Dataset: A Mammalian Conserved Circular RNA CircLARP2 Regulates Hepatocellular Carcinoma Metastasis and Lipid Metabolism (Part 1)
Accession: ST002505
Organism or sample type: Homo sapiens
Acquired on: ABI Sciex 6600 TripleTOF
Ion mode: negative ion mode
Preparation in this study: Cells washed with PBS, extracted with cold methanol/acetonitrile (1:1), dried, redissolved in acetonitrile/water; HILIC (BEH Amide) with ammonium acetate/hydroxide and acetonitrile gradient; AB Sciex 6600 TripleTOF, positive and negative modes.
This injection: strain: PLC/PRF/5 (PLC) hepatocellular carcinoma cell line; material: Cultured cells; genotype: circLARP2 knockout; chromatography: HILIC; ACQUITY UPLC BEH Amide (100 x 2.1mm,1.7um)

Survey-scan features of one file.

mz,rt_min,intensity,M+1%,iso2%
646.8582,0.85,7.6e5,-,-
458.8698,0.85,7.5e5,-,-
390.8817,0.85,7.2e5,-,-
384.0302,0.85,6.3e5,-,-
232.0595,0.85,6.1e5,-,-
714.8459,0.85,5.7e5,-,-
512.8799,0.85,5.0e5,-,-
452.0180,0.85,4.7e5,-,-
254.9063,0.85,4.4e5,-,-
342.0889,0.85,4.3e5,-,-
402.0382,0.85,4.3e5,-,-
516.8281,0.85,4.1e5,-,-
339.0585,0.85,4.1e5,-,-
392.8788,0.85,3.9e5,-,-
584.8160,0.85,3.7e5,-,-
720.7871,0.85,3.1e5,-,-
528.8547,0.85,3.0e5,-,-
216.0313,0.85,3.0e5,-,-
580.8677,0.85,2.8e5,-,-
324.8912,0.85,2.6e5,-,-
460.8673,0.85,2.5e5,-,-
648.8558,0.85,2.5e5,-,-
392.0094,0.85,2.4e5,-,-
586.8130,0.85,2.2e5,-,-
706.8117,0.85,2.2e5,-,-
302.1020,0.85,2.0e5,-,-
654.7994,0.85,1.9e5,-,-
214.0489,0.85,1.9e5,-,-
722.7859,0.85,1.8e5,-,-
774.7980,0.85,1.7e5,-,-
227.0775,0.85,1.6e5,-,-
226.0725,0.85,1.4e5,-,-
256.9037,0.85,1.2e5,-,-
236.0791,0.85,1.1e5,-,-
832.7572,0.85,1.1e5,-,-
588.8996,0.87,1.3e6,-,-
672.8615,0.87,1.1e6,-,-
656.8878,0.87,9.0e5,-,-
526.8569,0.87,7.9e5,-,-
808.8370,0.87,7.6e5,-,-
662.8325,0.87,5.9e5,-,-
876.8249,0.87,5.2e5,-,-
270.0369,0.87,4.0e5,-,-
746.7946,0.87,3.8e5,-,-
792.8635,0.87,3.6e5,-,-
814.7816,0.87,3.2e5,-,-
390.0020,0.87,3.0e5,-,-
542.8311,0.87,3.0e5,-,-
338.0247,0.87,3.0e5,-,-
596.8415,0.87,2.9e5,-,-
882.7697,0.87,2.9e5,-,-
860.8510,0.87,2.8e5,-,-
944.8118,0.87,2.6e5,-,-
621.9757,0.87,2.5e5,-,-
264.0288,0.87,2.3e5,-,-
520.0058,0.87,2.3e5,-,-
407.0462,0.87,2.3e5,-,-
245.0938,0.87,1.9e5,-,-
467.9920,0.87,1.9e5,-,-
254.0265,0.87,1.8e5,-,-
689.9638,0.87,1.8e5,-,-
553.9873,0.87,1.8e5,-,-
544.8287,0.87,1.7e5,-,-
457.9902,0.87,1.4e5,-,-
202.1085,0.87,1.4e5,-,-
266.9331,0.87,1.3e5,-,-
748.7924,0.87,1.3e5,-,-
419.9949,0.87,1.3e5,-,-
474.0001,0.87,1.2e5,-,-
552.8599,0.88,8.1e5,12,13
688.8357,0.88,7.1e5,-,-
740.8493,0.88,6.9e5,-,-
756.8228,0.88,5.9e5,-,-
824.8112,0.88,4.6e5,-,-
892.7989,0.88,4.1e5,-,-
960.7852,0.88,3.0e5,-,-
204.0667,0.88,2.4e5,-,-
1028.7737,0.88,2.3e5,-,-
976.7609,0.88,1.9e5,-,-
486.0003,0.88,1.5e5,-,-
470.8971,0.88,1.4e5,-,-
825.9382,0.88,1.4e5,-,-
898.7441,0.88,1.3e5,-,-
671.9562,0.88,1.1e5,-,-
473.9635,0.88,1.1e5,-,-
620.8477,0.90,7.3e5,-,-
484.8725,0.90,6.5e5,-,-
348.8972,0.90,4.8e5,-,-
772.7991,0.90,4.4e5,-,-
840.7855,0.90,4.3e5,-,-
257.0526,0.90,2.8e5,-,-
335.1117,0.90,2.7e5,-,-
280.9093,0.90,2.6e5,-,-
445.0767,0.90,2.6e5,-,-
1044.7499,0.90,1.8e5,-,-
1060.7217,0.90,1.5e5,-,-
486.8718,0.90,1.4e5,-,-
830.7577,0.90,1.3e5,-,-
363.0255,0.90,1.2e5,-,-
705.9377,0.90,1.1e5,-,-
690.8348,0.90,1.1e5,-,-
381.1170,0.90,1.1e5,-,-
416.8846,0.92,5.3e5,-,-
636.8242,0.92,5.1e5,-,-
704.8118,0.92,4.8e5,-,-
568.8340,0.92,4.7e5,-,-
242.1768,0.92,3.8e5,16,-
788.7739,0.92,3.2e5,-,-
500.8466,0.92,3.1e5,-,-
856.7612,0.92,2.0e5,-,-
762.7699,0.92,1.6e5,-,-
872.7361,0.92,1.3e5,-,-
914.7171,0.92,1.2e5,-,-
365.1194,0.92,1.1e5,-,-
846.7290,0.92,1.0e5,-,-
432.8581,0.94,2.4e5,-,-
406.8555,0.94,1.6e5,-,-
232.0984,0.94,1.5e5,-,-
804.7492,0.94,1.3e5,-,-
736.7608,0.94,1.1e5,-,-
299.0999,0.96,4.9e5,12,-
364.8711,0.96,1.7e5,-,-
249.0235,0.96,1.4e5,-,-
642.7672,0.96,1.1e5,-,-
232.0444,0.97,3.9e5,12,-
345.1057,0.97,2.1e5,23,-
263.8785,0.99,3.1e5,-,-
265.8762,0.99,2.3e5,-,-
420.2521,1.03,6.2e5,25,-
213.0560,1.03,1.4e5,-,-
236.0790,1.06,8.6e5,10,10
304.0483,1.06,3.7e5,21,11
488.2399,1.06,1.4e5,24,-
223.0287,1.08,2.1e5,-,-
410.2230,1.08,1.4e5,-,-
239.0605,1.08,1.0e5,-,-
297.1540,1.10,2.4e5,18,-
333.1367,1.10,1.7e5,-,-
384.8643,1.10,1.0e5,-,-
239.0724,1.10,9.9e4,-,-
236.1059,1.12,1.2e6,12,-
221.1552,1.12,6.8e5,16,-
239.1295,1.12,5.6e5,17,-
220.1472,1.12,5.5e5,-,-
361.1647,1.12,4.3e5,16,-
351.1357,1.12,1.7e5,-,-
429.1523,1.12,1.0e5,-,-
497.3503,1.12,1.0e5,45,-
301.1602,1.13,4.5e5,16,-
312.1262,1.13,1.5e5,-,-
390.2412,1.13,1.5e5,-,-
267.1723,1.13,1.3e5,-,-
244.1384,1.13,1.1e5,-,-
341.1471,1.15,7.7e5,18,-
387.1527,1.15,2.9e5,-,-
300.9031,1.15,1.9e5,-,-
369.1480,1.15,1.3e5,-,-
530.8691,1.15,1.1e5,-,-
666.0626,1.19,7.8e5,44,13
309.1749,1.19,2.7e5,17,-
421.2281,1.19,2.2e5,23,-
277.1852,1.19,1.4e5,-,-
334.2611,1.19,1.1e5,-,-
436.8789,1.19,1.1e5,-,-
311.1699,1.20,9.8e5,20,4
368.8908,1.20,2.0e5,-,-
388.1566,1.20,1.6e5,22,-
434.2387,1.22,1.8e5,25,-
353.2018,1.24,1.5e5,21,-
315.1760,1.24,1.2e5,-,-
619.2912,1.26,2.8e5,32,-
329.1560,1.26,1.3e5,-,-
294.8863,1.28,1.4e5,-,-
397.2279,1.29,1.1e5,-,-
277.1454,1.31,3.5e5,19,-
586.3174,1.31,1.7e5,31,-
410.2387,1.31,1.3e5,26,-
614.3118,1.31,1.1e5,38,-
386.2386,1.33,1.4e5,22,-
393.1732,1.33,1.3e5,26,-
293.1803,1.35,1.1e6,15,5
498.2646,1.35,4.3e5,31,-
343.1716,1.35,1.5e5,37,-
291.2011,1.35,1.3e5,-,-
526.2595,1.37,5.0e5,28,-
480.2749,1.37,1.4e5,-,-
427.2869,1.37,1.4e5,37,-
540.2963,1.38,4.8e5,30,7
642.3297,1.38,1.7e5,35,-
512.3010,1.40,5.4e5,28,-
452.2801,1.40,2.1e5,-,-
305.2167,1.40,1.5e5,-,-
248.1662,1.40,1.4e5,-,-
680.3205,1.42,2.8e5,34,-
412.1390,1.42,1.9e5,-,-
227.2020,1.42,1.5e5,-,-
640.3281,1.44,1.1e6,32,-
552.3107,1.44,7.3e5,30,-
396.1441,1.44,1.9e5,-,-
748.3084,1.44,1.7e5,-,-
